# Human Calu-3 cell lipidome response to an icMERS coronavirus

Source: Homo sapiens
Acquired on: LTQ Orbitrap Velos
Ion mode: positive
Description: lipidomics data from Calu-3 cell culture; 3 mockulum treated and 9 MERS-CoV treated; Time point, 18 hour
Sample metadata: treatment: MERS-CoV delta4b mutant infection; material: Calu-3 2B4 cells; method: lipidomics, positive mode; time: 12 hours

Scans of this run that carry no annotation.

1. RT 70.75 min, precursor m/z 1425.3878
msms = [
    (147.0657, 23),
    (149.0452, 74),
    (207.0324, 26),
    (221.0846, 100),
    (225.0433, 80),
    (239.0954, 29),
    (266.9988, 25),
    (281.0517, 78),
    (282.0514, 16),
    (285.0101, 37),
    (299.0615, 64),
    (341.0182, 67),
    (342.0190, 18),
    (344.9779, 17),
    (355.0705, 62),
    (359.0291, 46),
    (400.9848, 21),
    (415.0368, 18)
]

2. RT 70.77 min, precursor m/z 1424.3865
msms = [
    (295.0303, 2),
    (324.9698, 18),
    (326.9499, 8),
    (340.9984, 38),
    (345.0213, 2),
    (355.0436, 82),
    (358.9500, 7),
    (369.1176, 6),
    (400.9459, 2),
    (415.0253, 10),
    (428.0039, 2),
    (429.0676, 100),
    (503.1057, 50),
    (577.1301, 3),
    (651.2762, 1),
    (1389.8485, 1),
    (1391.4077, 1),
    (1406.3158, 1)
]

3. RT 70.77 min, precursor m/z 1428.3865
msms = [
    (147.0659, 27),
    (149.0450, 88),
    (207.0323, 31),
    (221.0846, 100),
    (222.0855, 29),
    (225.0430, 86),
    (266.9992, 30),
    (281.0515, 77),
    (282.0516, 35),
    (283.0493, 28),
    (285.0101, 38),
    (299.0622, 61),
    (341.0176, 64),
    (343.0167, 33),
    (355.0702, 42),
    (356.0706, 28),
    (357.0680, 30),
    (359.0287, 45)
]

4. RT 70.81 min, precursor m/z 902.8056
msms = [
    (576.6899, 4),
    (577.6658, 13),
    (578.6658, 21),
    (579.6542, 18),
    (600.7195, 4),
    (601.6453, 21),
    (602.6618, 53),
    (603.6564, 61),
    (604.6575, 20),
    (605.6449, 21),
    (627.6582, 5),
    (628.6678, 20),
    (629.6633, 25),
    (630.6985, 3),
    (631.6801, 4),
    (867.9276, 16),
    (884.9116, 15),
    (885.9156, 100)
]

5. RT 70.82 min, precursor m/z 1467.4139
msms = [
    (608.8531, 9),
    (649.8212, 14),
    (836.8802, 9),
    (857.9834, 23),
    (858.8538, 83),
    (859.8292, 100),
    (864.3944, 9),
    (878.6222, 15),
    (1054.8868, 13),
    (1085.0509, 18),
    (1174.3864, 10),
    (1179.0460, 35),
    (1274.1738, 17),
    (1312.9083, 8),
    (1431.2681, 45),
    (1439.3091, 13),
    (1448.6674, 8),
    (1451.9750, 7)
]

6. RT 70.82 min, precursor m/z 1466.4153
msms = [
    (609.0083, 12),
    (858.8901, 100),
    (861.7201, 12),
    (863.6841, 39),
    (1029.9833, 12),
    (1104.9088, 15),
    (1107.2197, 13),
    (1127.7664, 25),
    (1138.9589, 17),
    (1207.3986, 10),
    (1208.8870, 25),
    (1232.4510, 22),
    (1278.0427, 21),
    (1302.5791, 24),
    (1348.6381, 12),
    (1392.5688, 14),
    (1406.1490, 12),
    (1448.6980, 20)
]

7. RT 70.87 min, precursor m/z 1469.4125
msms = [
    (608.6648, 28),
    (609.7687, 18),
    (636.8345, 9),
    (860.0208, 37),
    (862.0380, 44),
    (894.6409, 20),
    (1235.0507, 17),
    (1267.0785, 28),
    (1333.3461, 39),
    (1380.1423, 72),
    (1381.0697, 39),
    (1383.5719, 7),
    (1412.0905, 100),
    (1423.4199, 18),
    (1451.3136, 52),
    (1452.9648, 35)
]

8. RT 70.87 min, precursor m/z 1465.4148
msms = [
    (856.8342, 68),
    (857.9133, 55),
    (873.4935, 19),
    (877.5134, 33),
    (890.5862, 19),
    (1126.7662, 25),
    (1179.1704, 28),
    (1186.9252, 22),
    (1236.1858, 18),
    (1261.2323, 18),
    (1341.2224, 25),
    (1361.3027, 20),
    (1376.8314, 22),
    (1389.0552, 23),
    (1433.4752, 23),
    (1446.9778, 41),
    (1447.9268, 100),
    (1456.3060, 45)
]

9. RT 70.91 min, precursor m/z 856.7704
msms = [
    (95.0854, 2),
    (104.1065, 1),
    (109.1010, 2),
    (121.1014, 1),
    (123.1169, 2),
    (124.9999, 3),
    (184.0734, 100),
    (185.0772, 12),
    (289.2534, 5),
    (313.2764, 1),
    (345.2795, 1),
    (527.4845, 1),
    (545.4885, 1),
    (551.5077, 1),
    (601.5247, 2),
    (856.7796, 47)
]

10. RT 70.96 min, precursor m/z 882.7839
msms = [
    (125.0002, 3),
    (138.9927, 1),
    (146.9820, 2),
    (162.0083, 2),
    (178.0275, 2),
    (179.0354, 7),
    (184.0735, 100),
    (185.0771, 2),
    (578.5253, 1),
    (603.5262, 2),
    (625.5167, 1),
    (677.6707, 1),
    (823.6451, 3)
]

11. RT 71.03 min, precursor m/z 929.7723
msms = [
    (351.2242, 12),
    (577.5866, 10),
    (578.6305, 28),
    (579.6158, 42),
    (580.6106, 15),
    (601.5876, 52),
    (627.5991, 10),
    (628.5825, 19),
    (629.6012, 28),
    (630.6207, 16),
    (645.5605, 61),
    (646.5874, 11),
    (654.6484, 16),
    (655.6561, 30),
    (656.6501, 17),
    (673.5916, 55),
    (911.9074, 78),
    (912.8653, 100)
]

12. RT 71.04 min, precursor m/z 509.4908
msms = [
    (99.0405, 11),
    (113.0197, 10),
    (123.0221, 10),
    (141.0130, 13),
    (155.0651, 11),
    (169.1111, 11),
    (211.1612, 11),
    (225.0956, 21),
    (263.2891, 15),
    (269.3214, 17),
    (281.2370, 43),
    (449.4287, 12),
    (451.0146, 77),
    (452.0053, 8),
    (454.4816, 14),
    (473.5031, 8),
    (491.1567, 100),
    (492.2582, 17)
]

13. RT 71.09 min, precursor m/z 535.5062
msms = [
    (123.0884, 14),
    (135.1278, 14),
    (149.1164, 15),
    (219.1935, 14),
    (225.1991, 16),
    (237.1823, 24),
    (279.2531, 14),
    (281.2408, 41),
    (282.2709, 27),
    (289.3320, 19),
    (295.2990, 21),
    (307.3295, 43),
    (313.2869, 18),
    (461.5194, 30),
    (477.3434, 21),
    (481.5673, 100),
    (517.5577, 80),
    (518.5667, 18)
]

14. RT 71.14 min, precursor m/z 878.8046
msms = [
    (550.6581, 2),
    (551.6450, 2),
    (576.7548, 2),
    (577.7078, 33),
    (578.6802, 99),
    (579.6373, 100),
    (580.5172, 1),
    (603.6841, 11),
    (604.6771, 41),
    (605.6693, 48),
    (606.7903, 2),
    (607.7229, 2),
    (632.8088, 1),
    (633.7283, 1),
    (861.1324, 4),
    (861.9295, 22)
]

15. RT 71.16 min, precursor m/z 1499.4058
msms = [
    (325.0977, 20),
    (341.1170, 39),
    (342.1266, 11),
    (355.1187, 100),
    (356.2307, 18),
    (370.0744, 7),
    (415.1840, 10),
    (429.0826, 80),
    (430.1577, 25),
    (503.2328, 32),
    (504.2121, 26),
    (578.3424, 9),
    (720.5812, 6),
    (1243.4402, 6),
    (1260.3569, 7),
    (1464.5072, 6),
    (1465.7379, 13),
    (1466.4308, 7)
]

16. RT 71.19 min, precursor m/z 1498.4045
msms = [
    (325.1256, 20),
    (327.1293, 6),
    (341.1272, 38),
    (345.0243, 2),
    (355.0848, 81),
    (358.8922, 3),
    (369.1835, 4),
    (401.0888, 3),
    (403.9652, 3),
    (415.2030, 6),
    (429.1599, 100),
    (503.2395, 46),
    (577.5331, 4),
    (651.3330, 3),
    (1243.3523, 3),
    (1259.3682, 3),
    (1465.0386, 7),
    (1481.4395, 2)
]

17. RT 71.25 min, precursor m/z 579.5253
msms = [
    (123.1161, 10),
    (135.0680, 14),
    (137.0749, 11),
    (149.0967, 11),
    (151.1188, 11),
    (165.1437, 11),
    (239.2448, 60),
    (240.2170, 43),
    (247.2562, 23),
    (248.2400, 23),
    (265.2615, 97),
    (266.2594, 100),
    (267.2441, 17),
    (313.3075, 16),
    (314.3090, 18),
    (321.3198, 14),
    (322.3155, 21),
    (504.5935, 20)
]

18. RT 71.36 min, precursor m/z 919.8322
msms = [
    (565.6314, 13),
    (575.5435, 14),
    (577.6523, 53),
    (590.7175, 13),
    (591.7412, 11),
    (603.6552, 14),
    (635.6511, 37),
    (636.7080, 11),
    (637.7031, 22),
    (649.6313, 28),
    (663.6791, 25),
    (807.8680, 16),
    (859.9296, 35),
    (861.1127, 18),
    (863.8795, 100),
    (900.9851, 23),
    (901.9896, 39),
    (903.0589, 18)
]

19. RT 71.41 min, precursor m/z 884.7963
msms = [
    (104.1068, 1),
    (124.9997, 3),
    (184.0734, 100),
    (231.9597, 1),
    (454.3380, 1),
    (475.7791, 1),
    (578.5226, 3),
    (579.5248, 4),
    (580.5336, 3),
    (599.4791, 1),
    (600.5015, 2),
    (601.5092, 5),
    (602.5116, 3),
    (605.5428, 2),
    (606.5612, 1),
    (626.5146, 1),
    (627.5259, 3),
    (628.5359, 3)
]

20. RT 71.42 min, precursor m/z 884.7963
msms = [
    (184.0172, 15),
    (537.6298, 26),
    (538.6321, 74),
    (539.6613, 53),
    (579.7037, 9),
    (598.5919, 19),
    (599.6085, 30),
    (600.6092, 58),
    (601.6497, 71),
    (602.6105, 24),
    (611.6294, 11),
    (625.6795, 21),
    (626.6396, 68),
    (627.6284, 100),
    (628.6338, 26),
    (629.6956, 9),
    (866.8171, 20),
    (867.9144, 63)
]

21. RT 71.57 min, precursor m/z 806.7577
msms = [
    (102.1307, 4),
    (142.1228, 13),
    (178.9616, 4),
    (184.0734, 100),
    (185.0767, 6),
    (228.2076, 4),
    (240.2692, 7),
    (386.4760, 5),
    (507.9830, 5),
    (510.7361, 5),
    (535.4731, 11),
    (548.8073, 4),
    (549.4891, 12),
    (554.8588, 5),
    (560.5694, 4),
    (806.7631, 9)
]

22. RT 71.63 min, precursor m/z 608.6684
msms = [
    (296.3596, 22),
    (590.7850, 100),
    (591.7843, 22)
]

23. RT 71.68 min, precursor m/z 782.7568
msms = [
    (146.9086, 6),
    (146.9818, 28),
    (161.9116, 5),
    (169.8652, 6),
    (184.0734, 100),
    (350.8297, 5),
    (368.3625, 6),
    (393.0083, 6),
    (394.0214, 5),
    (412.0957, 7),
    (509.4556, 7),
    (537.4855, 9),
    (577.5205, 7),
    (599.5010, 19),
    (639.1771, 5),
    (641.2476, 6),
    (669.9094, 6),
    (757.5353, 7)
]

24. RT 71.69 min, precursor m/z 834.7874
msms = [
    (93.0068, 3),
    (96.1253, 3),
    (124.9995, 4),
    (184.0734, 100),
    (185.0770, 15),
    (186.0778, 4),
    (279.0243, 3),
    (465.1900, 3),
    (555.1870, 4),
    (598.2849, 2),
    (691.4415, 3),
    (691.4760, 3)
]

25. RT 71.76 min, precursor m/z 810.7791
msms = [
    (90.8796, 5),
    (104.8993, 7),
    (109.1008, 6),
    (184.0735, 100),
    (306.6796, 6),
    (307.1211, 6),
    (309.3169, 6),
    (359.6842, 6),
    (410.6925, 5),
    (461.9006, 6),
    (523.4736, 17),
    (537.4880, 87),
    (551.5060, 53),
    (565.5197, 17),
    (575.7602, 5),
    (627.5387, 7),
    (645.0446, 6),
    (667.3777, 6)
]

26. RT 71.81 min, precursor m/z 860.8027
msms = [
    (92.0831, 1),
    (124.9997, 2),
    (184.0735, 100),
    (185.0771, 19),
    (186.0776, 6),
    (186.7894, 1),
    (267.2686, 5),
    (286.7669, 1),
    (323.3303, 3),
    (411.3252, 1),
    (423.0370, 1),
    (496.0986, 1),
    (532.6539, 1),
    (732.1380, 1)
]

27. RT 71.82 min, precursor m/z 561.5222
msms = [
    (121.0184, 15),
    (123.1014, 17),
    (135.0217, 21),
    (137.0542, 13),
    (149.1289, 18),
    (151.0879, 11),
    (163.1274, 14),
    (177.0758, 16),
    (191.0838, 12),
    (205.2265, 18),
    (219.1629, 16),
    (237.2063, 13),
    (281.2343, 10),
    (289.2635, 54),
    (295.2319, 16),
    (305.3302, 21),
    (307.2863, 100),
    (543.6384, 38)
]

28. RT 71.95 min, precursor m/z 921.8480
msms = [
    (577.7403, 17),
    (579.7516, 22),
    (591.7028, 7),
    (605.7470, 20),
    (613.7592, 7),
    (622.7922, 6),
    (636.2350, 6),
    (637.7191, 19),
    (639.7003, 13),
    (651.7239, 11),
    (665.6938, 16),
    (809.8533, 6),
    (861.8445, 11),
    (863.5520, 5),
    (865.9076, 100),
    (903.2210, 6),
    (903.9929, 34),
    (904.9867, 6)
]

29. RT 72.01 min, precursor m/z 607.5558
msms = [
    (135.0401, 13),
    (149.0853, 11),
    (247.2477, 23),
    (248.2358, 22),
    (249.2567, 12),
    (265.2633, 100),
    (266.2539, 95),
    (267.2398, 52),
    (268.2469, 31),
    (293.2692, 16),
    (294.2841, 17),
    (300.3559, 16),
    (321.3065, 17),
    (322.3045, 21),
    (341.3307, 14),
    (342.3339, 18),
    (532.5945, 25),
    (590.7476, 16)
]

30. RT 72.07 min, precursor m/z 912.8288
msms = [
    (105.9778, 26),
    (165.1667, 24),
    (184.0737, 33),
    (269.2253, 28),
    (283.0022, 27),
    (566.5125, 28),
    (604.5419, 44),
    (605.5504, 57),
    (606.5520, 67),
    (607.5555, 100),
    (608.5589, 54),
    (626.5175, 32),
    (627.5256, 99),
    (628.5352, 89),
    (629.5377, 98),
    (630.5349, 37),
    (655.5801, 26),
    (669.8632, 24)
]

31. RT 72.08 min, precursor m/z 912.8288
msms = [
    (563.6237, 38),
    (565.6908, 22),
    (566.6590, 57),
    (567.7437, 52),
    (601.6541, 9),
    (613.7375, 14),
    (625.7073, 11),
    (626.6636, 37),
    (627.6444, 59),
    (628.6414, 55),
    (629.6666, 49),
    (630.6715, 12),
    (639.6727, 11),
    (653.6808, 13),
    (654.6683, 23),
    (655.7626, 29),
    (895.0202, 13),
    (895.9425, 100)
]

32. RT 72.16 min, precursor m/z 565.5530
msms = [
    (113.0971, 20),
    (123.0997, 17),
    (127.1135, 19),
    (155.0876, 23),
    (169.1433, 30),
    (183.1629, 16),
    (225.2317, 29),
    (239.2680, 35),
    (280.7212, 19),
    (282.2882, 20),
    (297.3062, 30),
    (308.3686, 14),
    (309.3551, 100),
    (325.3755, 23),
    (327.3418, 17),
    (546.8877, 20),
    (547.5810, 61),
    (548.4796, 38)
]

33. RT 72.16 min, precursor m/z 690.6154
msms = [
    (107.9606, 12),
    (161.1890, 14),
    (175.9781, 13),
    (184.0736, 100),
    (209.1683, 15),
    (234.8452, 12),
    (245.9877, 15),
    (369.2340, 12),
    (421.7142, 12),
    (519.2629, 13),
    (520.3220, 15),
    (548.3916, 14)
]

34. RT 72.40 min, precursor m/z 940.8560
msms = [
    (315.3328, 5),
    (591.7526, 14),
    (592.7016, 35),
    (593.6909, 32),
    (607.6863, 5),
    (608.7137, 3),
    (613.7386, 3),
    (639.7316, 4),
    (640.7021, 10),
    (641.7084, 13),
    (652.5343, 5),
    (653.6804, 6),
    (655.7199, 10),
    (656.6974, 5),
    (880.6857, 2),
    (921.9712, 4),
    (923.1773, 12),
    (923.9634, 100)
]

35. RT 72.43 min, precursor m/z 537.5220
msms = [
    (99.1272, 17),
    (113.1089, 15),
    (123.1514, 6),
    (127.1040, 21),
    (137.0900, 6),
    (141.0851, 25),
    (155.1189, 27),
    (169.1291, 22),
    (183.2225, 14),
    (197.1255, 5),
    (225.2031, 47),
    (239.1889, 19),
    (257.2580, 8),
    (263.3320, 37),
    (269.2567, 5),
    (281.2893, 100),
    (282.2864, 7),
    (297.2769, 44)
]

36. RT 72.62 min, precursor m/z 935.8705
msms = [
    (578.6180, 22),
    (579.6390, 33),
    (580.6856, 20),
    (604.7397, 18),
    (605.6499, 42),
    (606.6396, 56),
    (607.6662, 67),
    (608.6780, 39),
    (632.6876, 32),
    (633.6893, 70),
    (634.6734, 88),
    (635.6865, 100),
    (636.6854, 76),
    (660.6836, 14),
    (661.7095, 34),
    (662.7137, 30),
    (918.0117, 14),
    (918.9529, 43)
]

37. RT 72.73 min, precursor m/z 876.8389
msms = [
    (549.5774, 3),
    (563.6497, 5),
    (575.6505, 6),
    (577.6390, 100),
    (579.6359, 3),
    (589.6733, 2),
    (591.7001, 4),
    (603.6415, 49),
    (605.6652, 6),
    (631.7036, 1),
    (859.8178, 18)
]

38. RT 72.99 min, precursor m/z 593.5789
msms = [
    (113.0813, 19),
    (135.0259, 18),
    (141.1309, 23),
    (155.1224, 36),
    (169.1156, 31),
    (253.2661, 33),
    (281.3305, 26),
    (290.3242, 35),
    (291.3518, 34),
    (307.2855, 39),
    (308.3254, 73),
    (309.3175, 100),
    (310.3034, 56),
    (319.3801, 21),
    (324.3914, 32),
    (325.3788, 24),
    (337.3790, 26),
    (575.5231, 25)
]

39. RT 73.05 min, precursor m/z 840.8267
msms = [
    (552.5783, 11),
    (553.7429, 10),
    (559.6739, 9),
    (563.8097, 9),
    (565.7214, 26),
    (566.7035, 69),
    (567.7327, 46),
    (762.9149, 8),
    (763.6230, 16),
    (780.9895, 15),
    (781.9432, 21),
    (783.0606, 18),
    (783.9282, 9),
    (793.5712, 10),
    (804.9315, 15),
    (822.3102, 15),
    (822.9705, 100),
    (823.8430, 51)
]

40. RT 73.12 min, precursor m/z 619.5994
msms = [
    (281.3161, 20),
    (307.3010, 18),
    (319.3922, 18),
    (335.3425, 19),
    (336.3954, 19),
    (337.3958, 19),
    (345.3776, 62),
    (363.3817, 100),
    (373.4489, 21),
    (391.3997, 42),
    (601.6127, 68)
]

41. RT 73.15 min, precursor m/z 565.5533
msms = [
    (113.1086, 22),
    (127.1152, 21),
    (141.1298, 24),
    (155.1467, 35),
    (169.2100, 36),
    (183.2367, 32),
    (197.2132, 29),
    (225.2466, 18),
    (239.2491, 26),
    (253.2541, 37),
    (281.2509, 38),
    (282.3409, 33),
    (291.3337, 49),
    (297.3204, 49),
    (309.3109, 100),
    (356.4139, 23),
    (510.7197, 24),
    (548.7766, 24)
]

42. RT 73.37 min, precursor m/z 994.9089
msms = [
    (611.6694, 5),
    (625.6520, 5),
    (626.6107, 6),
    (627.5903, 6),
    (645.6898, 6),
    (647.6518, 45),
    (648.6808, 16),
    (649.6848, 19),
    (667.7458, 3),
    (693.7466, 5),
    (695.7020, 4),
    (712.7365, 3),
    (721.7166, 15),
    (735.7707, 5),
    (737.7809, 4),
    (959.8722, 5),
    (976.9759, 17),
    (977.9276, 100)
]

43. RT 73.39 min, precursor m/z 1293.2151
msms = [
    (709.7354, 6),
    (832.2909, 6),
    (1041.9449, 9),
    (1059.8649, 9),
    (1121.1965, 8),
    (1175.1985, 7),
    (1205.5620, 6),
    (1215.4843, 7),
    (1232.4752, 6),
    (1233.3239, 21),
    (1234.3933, 8),
    (1235.4188, 8),
    (1250.2489, 8),
    (1257.5388, 14),
    (1274.5691, 14),
    (1275.4417, 100),
    (1276.3613, 11),
    (1284.2654, 7)
]

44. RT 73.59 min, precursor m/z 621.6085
msms = [
    (134.9827, 12),
    (155.0301, 12),
    (183.0612, 14),
    (197.1899, 13),
    (281.2800, 15),
    (337.3295, 16),
    (338.3119, 18),
    (345.3324, 31),
    (346.3595, 48),
    (347.3801, 15),
    (363.3449, 59),
    (364.3748, 100),
    (365.4002, 16),
    (373.4082, 18),
    (374.4062, 25),
    (391.3770, 21),
    (392.4714, 46),
    (603.5551, 18)
]

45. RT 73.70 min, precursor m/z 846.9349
msms = [
    (296.3323, 1),
    (534.5989, 6),
    (535.6023, 2),
    (538.5933, 1),
    (562.6304, 1),
    (576.6458, 1),
    (590.6616, 11),
    (591.6649, 5),
    (592.6680, 1),
    (594.6567, 1),
    (828.9302, 5),
    (829.9332, 3),
    (830.9367, 1),
    (846.9380, 100)
]

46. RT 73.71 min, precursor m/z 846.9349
msms = [
    (534.9399, 24),
    (562.8861, 4),
    (590.9816, 54),
    (594.9345, 3),
    (829.2253, 100)
]

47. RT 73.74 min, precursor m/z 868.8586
msms = [
    (178.0930, 14),
    (184.0732, 56),
    (191.9729, 12),
    (199.1627, 16),
    (347.3015, 13),
    (431.1678, 14),
    (473.8575, 15),
    (559.5646, 56),
    (560.5709, 23),
    (584.6980, 15),
    (607.8880, 13),
    (615.6295, 100),
    (616.6376, 45),
    (684.0756, 15),
    (710.4393, 14),
    (735.2017, 15),
    (774.7524, 13),
    (826.8754, 15)
]

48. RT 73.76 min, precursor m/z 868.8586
msms = [
    (559.6909, 14),
    (560.7133, 45),
    (563.6424, 7),
    (565.7599, 7),
    (567.7541, 7),
    (587.7269, 7),
    (595.7029, 10),
    (615.8239, 20),
    (616.7822, 100),
    (783.8434, 13),
    (808.8077, 18),
    (809.8231, 9),
    (810.9874, 13),
    (834.8032, 8),
    (840.8652, 8),
    (850.2424, 10),
    (850.9285, 61),
    (851.9219, 28)
]

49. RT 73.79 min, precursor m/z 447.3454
msms = [
    (85.0480, 26),
    (99.0413, 22),
    (141.0165, 86),
    (148.9253, 11),
    (166.9799, 2),
    (286.9852, 1),
    (289.0876, 100),
    (307.1594, 43),
    (387.3698, 1),
    (411.3459, 1),
    (429.4045, 6),
    (430.2669, 1),
    (431.0897, 1)
]

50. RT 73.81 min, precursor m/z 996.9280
msms = [
    (127.9769, 42),
    (129.1385, 30),
    (210.0759, 44),
    (458.0664, 34),
    (512.4017, 38),
    (605.5533, 58),
    (626.5138, 47),
    (627.5223, 45),
    (673.6819, 42),
    (690.6309, 46),
    (691.6537, 76),
    (692.4513, 40),
    (692.6569, 81),
    (713.6324, 100),
    (714.6348, 80),
    (738.5253, 37),
    (745.5044, 84),
    (979.0409, 49)
]

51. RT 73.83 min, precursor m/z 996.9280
msms = [
    (527.5859, 5),
    (555.5487, 7),
    (627.6558, 13),
    (628.7557, 11),
    (629.7441, 7),
    (647.8014, 39),
    (650.7404, 22),
    (651.8383, 25),
    (712.8026, 12),
    (713.7671, 18),
    (714.7238, 20),
    (723.9057, 17),
    (739.7272, 10),
    (911.9761, 17),
    (936.8928, 7),
    (939.0826, 12),
    (979.0871, 49),
    (980.0007, 100)
]

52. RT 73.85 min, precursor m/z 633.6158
msms = [
    (135.0128, 7),
    (205.1377, 6),
    (219.1913, 8),
    (233.2452, 8),
    (247.1982, 9),
    (261.2532, 7),
    (265.2825, 11),
    (293.3116, 7),
    (321.3264, 8),
    (349.3650, 10),
    (359.3879, 53),
    (363.4418, 12),
    (373.3983, 10),
    (377.3436, 100),
    (391.4237, 19),
    (405.4527, 8),
    (573.5739, 10),
    (615.5835, 42)
]

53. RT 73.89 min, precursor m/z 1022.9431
msms = [
    (626.7335, 3),
    (639.7342, 5),
    (647.8059, 4),
    (653.6579, 5),
    (655.7788, 3),
    (673.7518, 11),
    (675.7946, 39),
    (676.8236, 19),
    (677.8164, 15),
    (701.9957, 3),
    (721.8210, 7),
    (723.8450, 10),
    (735.8452, 3),
    (749.8795, 5),
    (937.9872, 16),
    (965.1696, 3),
    (1005.1495, 19),
    (1006.0308, 100)
]

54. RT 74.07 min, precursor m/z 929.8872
msms = [
    (257.2287, 1),
    (321.3090, 6),
    (391.4265, 2),
    (563.6351, 3),
    (577.6089, 18),
    (591.6587, 2),
    (605.6243, 1),
    (617.7181, 1),
    (619.6794, 3),
    (645.7241, 4),
    (647.7274, 72),
    (655.7231, 2),
    (661.7748, 1),
    (673.7148, 100),
    (674.6128, 1),
    (675.7869, 2),
    (701.8395, 1),
    (911.9857, 2)
]

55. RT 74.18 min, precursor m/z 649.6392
msms = [
    (141.1503, 7),
    (155.1923, 11),
    (165.1472, 8),
    (169.1489, 13),
    (183.1651, 10),
    (197.1610, 8),
    (211.2104, 10),
    (239.2955, 11),
    (248.2621, 8),
    (297.2832, 14),
    (308.8021, 7),
    (373.4395, 27),
    (374.4632, 54),
    (391.4299, 41),
    (392.4673, 100),
    (393.4630, 49),
    (593.6107, 9),
    (631.6823, 35)
]

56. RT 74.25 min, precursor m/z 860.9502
msms = [
    (97.1011, 5),
    (111.1169, 2),
    (124.9993, 2),
    (125.1320, 1),
    (139.1477, 1),
    (184.0733, 100),
    (185.0771, 20),
    (186.0782, 5),
    (235.8782, 1),
    (284.1419, 1),
    (352.3579, 3),
    (370.3670, 5),
    (633.2786, 1),
    (730.3322, 1),
    (780.9315, 1),
    (828.3457, 1),
    (842.9456, 1),
    (860.9553, 47)
]

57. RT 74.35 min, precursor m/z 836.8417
msms = [
    (339.3240, 15),
    (353.3621, 8),
    (367.3411, 49),
    (381.3847, 9),
    (395.3723, 41),
    (423.4365, 53),
    (451.4729, 77),
    (465.4649, 9),
    (479.5311, 100),
    (493.5106, 21),
    (507.5543, 84),
    (521.5579, 17),
    (535.5745, 27),
    (537.6250, 6),
    (549.5782, 6),
    (563.5821, 11),
    (565.6410, 5),
    (818.6571, 5)
]

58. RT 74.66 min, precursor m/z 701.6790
msms = [
    (179.1659, 7),
    (233.2366, 8),
    (247.1983, 9),
    (275.3183, 9),
    (289.2457, 7),
    (293.3030, 6),
    (307.3103, 9),
    (323.3114, 7),
    (351.2217, 7),
    (363.3493, 10),
    (373.3664, 45),
    (391.4048, 90),
    (401.4099, 57),
    (419.4369, 100),
    (641.5816, 7),
    (683.6793, 41),
    (684.6693, 15),
    (701.6752, 45)
]

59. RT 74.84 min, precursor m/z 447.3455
msms = [
    (83.0407, 2),
    (85.0357, 27),
    (99.0223, 23),
    (141.0535, 85),
    (148.9440, 11),
    (167.0203, 2),
    (286.7313, 1),
    (289.1047, 100),
    (307.1785, 43),
    (387.2784, 1),
    (389.2795, 2),
    (428.4574, 2),
    (429.3831, 6),
    (430.2714, 2)
]

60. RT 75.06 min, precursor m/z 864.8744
msms = [
    (95.0747, 18),
    (98.8756, 17),
    (117.1333, 16),
    (124.0592, 19),
    (146.9817, 36),
    (184.0733, 53),
    (314.8792, 17),
    (535.5322, 17),
    (538.5280, 17),
    (555.4222, 18),
    (565.5237, 64),
    (577.5186, 62),
    (591.5341, 100),
    (593.4718, 20),
    (599.4964, 22),
    (812.5782, 17),
    (843.1527, 19),
    (862.6637, 20)
]
